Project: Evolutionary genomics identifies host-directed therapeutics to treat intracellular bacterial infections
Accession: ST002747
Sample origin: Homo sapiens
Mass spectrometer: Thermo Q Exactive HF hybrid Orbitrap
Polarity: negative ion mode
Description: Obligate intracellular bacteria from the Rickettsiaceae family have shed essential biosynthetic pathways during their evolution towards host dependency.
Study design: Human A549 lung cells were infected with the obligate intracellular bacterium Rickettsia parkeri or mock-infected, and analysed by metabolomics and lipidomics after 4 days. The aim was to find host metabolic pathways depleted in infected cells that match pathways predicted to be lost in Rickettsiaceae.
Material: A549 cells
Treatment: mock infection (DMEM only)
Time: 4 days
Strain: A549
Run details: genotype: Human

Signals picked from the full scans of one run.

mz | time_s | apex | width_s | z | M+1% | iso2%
213.917 | 124 | 1.6e5 | 13 | - | - | -
241.965 | 124 | 1.4e5 | 5 | - | - | -
159.887 | 124 | 1.3e5 | 20 | - | - | -
110.976 | 126 | 3.9e5 | 16 | - | - | -
91.020 | 126 | 2.1e5 | 5 | - | - | -
195.953 | 126 | 1.1e5 | 13 | - | - | -
115.921 | 128 | 1.3e6 | 11 | - | - | -
241.913 | 128 | 1.0e5 | 3 | - | - | -
176.837 | 128 | 1.1e5 | 19 | - | - | -
134.895 | 129 | 1.1e6 | 24 | - | - | -
241.965 | 129 | 1.4e5 | 4 | - | - | -
234.856 | 129 | 1.3e5 | 5 | - | - | -
240.902 | 129 | 7.8e5 | 24 | - | - | -
226.824 | 129 | 7.2e5 | 24 | - | - | -
63.993 | 129 | 6.4e5 | 31 | - | - | -
304.079 | 129 | 6.0e5 | 6 | 1 | 13 | -
336.879 | 129 | 2.8e5 | 22 | - | - | -
241.829 | 129 | 2.1e5 | 17 | - | - | -
253.843 | 129 | 1.9e5 | 22 | - | - | -
247.853 | 129 | 1.2e5 | 17 | - | - | -
161.914 | 130 | 1.2e6 | 27 | - | - | -
220.834 | 130 | 1.6e5 | 23 | - | - | -
149.913 | 130 | 1.3e5 | 17 | - | - | -
286.897 | 130 | 1.3e5 | 15 | - | - | -
241.884 | 130 | 1.1e5 | 31 | - | - | -
259.878 | 131 | 1.4e5 | 24 | - | - | -
195.906 | 132 | 1.2e6 | 31 | - | - | -
239.904 | 132 | 1.0e6 | 32 | - | - | -
276.868 | 132 | 5.7e5 | 21 | - | - | -
103.920 | 132 | 3.0e5 | 18 | - | - | -
278.865 | 132 | 2.1e5 | 9 | - | - | -
91.019 | 132 | 2.1e5 | 5 | - | - | -
60.475 | 132 | 1.6e5 | 31 | - | - | -
180.034 | 132 | 1.3e5 | 9 | - | - | -
249.922 | 132 | 1.3e5 | 4 | - | - | -
60.476 | 132 | 1.2e5 | 31 | - | - | -
62.985 | 132 | 2.9e5 | 31 | - | - | -
162.914 | 132 | 1.4e5 | 23 | - | - | -
303.887 | 132 | 1.2e5 | 9 | - | - | -
186.906 | 132 | 1.1e5 | 23 | - | - | -
61.990 | 134 | 5.7e5 | 6 | - | - | -
241.971 | 134 | 1.6e5 | 5 | - | - | -
241.964 | 134 | 1.2e5 | 3 | - | - | -
292.025 | 135 | 2.5e5 | 8 | - | - | -
342.077 | 135 | 2.1e5 | 9 | 1 | 31 | -
279.081 | 135 | 1.2e5 | 8 | - | - | -
87.009 | 137 | 8.7e5 | 7 | - | - | -
131.035 | 137 | 4.9e5 | 4 | - | - | -
93.008 | 137 | 1.4e5 | 127 | - | - | -
136.863 | 138 | 1.4e5 | 39 | - | - | -
438.027 | 139 | 1.9e5 | 15 | - | - | -
87.009 | 139 | 8.6e5 | 14 | - | - | -
171.012 | 139 | 6.6e5 | 10 | - | - | -
114.020 | 139 | 4.0e5 | 14 | - | - | -
87.045 | 139 | 3.0e5 | 11 | - | - | -
91.020 | 139 | 2.5e5 | 5 | - | - | -
172.061 | 139 | 1.1e5 | 5 | - | - | -
191.855 | 140 | 1.7e5 | 8 | - | - | -
255.990 | 140 | 1.2e5 | 9 | - | - | -
331.006 | 140 | 1.2e5 | 17 | - | - | -
144.067 | 141 | 1.8e5 | 9 | - | - | -
157.051 | 141 | 1.4e5 | 14 | - | - | -
90.988 | 141 | 2.2e5 | 5 | - | - | -
141.868 | 141 | 1.4e5 | 12 | - | - | -
259.037 | 143 | 1.2e5 | 7 | - | - | -
255.822 | 144 | 5.7e5 | 11 | - | - | -
316.058 | 144 | 4.8e5 | 7 | - | - | -
198.808 | 144 | 1.1e5 | 16 | - | - | -
119.947 | 144 | 1.9e5 | 9 | - | - | -
89.024 | 145 | 1.1e6 | 45 | - | - | -
201.802 | 145 | 4.4e5 | 17 | - | - | -
193.816 | 145 | 2.5e5 | 15 | - | - | -
259.816 | 145 | 1.9e5 | 11 | - | - | -
115.921 | 145 | 1.3e6 | 13 | - | - | -
197.093 | 145 | 9.5e5 | 17 | 1 | 10 | -
190.928 | 145 | 8.2e5 | 68 | - | - | -
103.040 | 145 | 6.4e5 | 16 | 1 | 4 | -
406.148 | 145 | 2.2e5 | 8 | - | - | -
345.074 | 145 | 1.8e5 | 10 | - | - | -
299.068 | 145 | 1.5e5 | 16 | - | - | -
267.058 | 145 | 1.3e6 | 27 | - | - | -
463.169 | 145 | 2.9e5 | 12 | 1 | 22 | -
153.103 | 145 | 2.0e5 | 19 | - | - | -
185.093 | 146 | 1.7e5 | 15 | - | - | -
169.018 | 146 | 1.2e5 | 11 | - | - | -
128.018 | 147 | 1.0e6 | 14 | - | - | -
391.923 | 147 | 1.2e5 | 16 | - | - | -
269.055 | 147 | 4.9e5 | 14 | - | - | -
158.082 | 147 | 3.6e5 | 12 | - | - | -
172.007 | 148 | 2.6e5 | 13 | - | - | -
187.061 | 149 | 2.7e5 | 7 | - | - | -
353.049 | 149 | 1.2e6 | 29 | 1 | 21 | 4
289.040 | 149 | 2.7e5 | 14 | - | - | -
268.061 | 150 | 2.3e5 | 14 | - | - | -
188.039 | 150 | 1.9e5 | 14 | - | - | -
393.920 | 150 | 1.4e5 | 30 | - | - | -
150.026 | 150 | 1.0e5 | 3 | - | - | -
132.016 | 151 | 1.0e5 | 3 | - | - | -
129.056 | 151 | 1.4e6 | 10 | - | - | -
151.023 | 151 | 2.8e5 | 3 | - | - | -
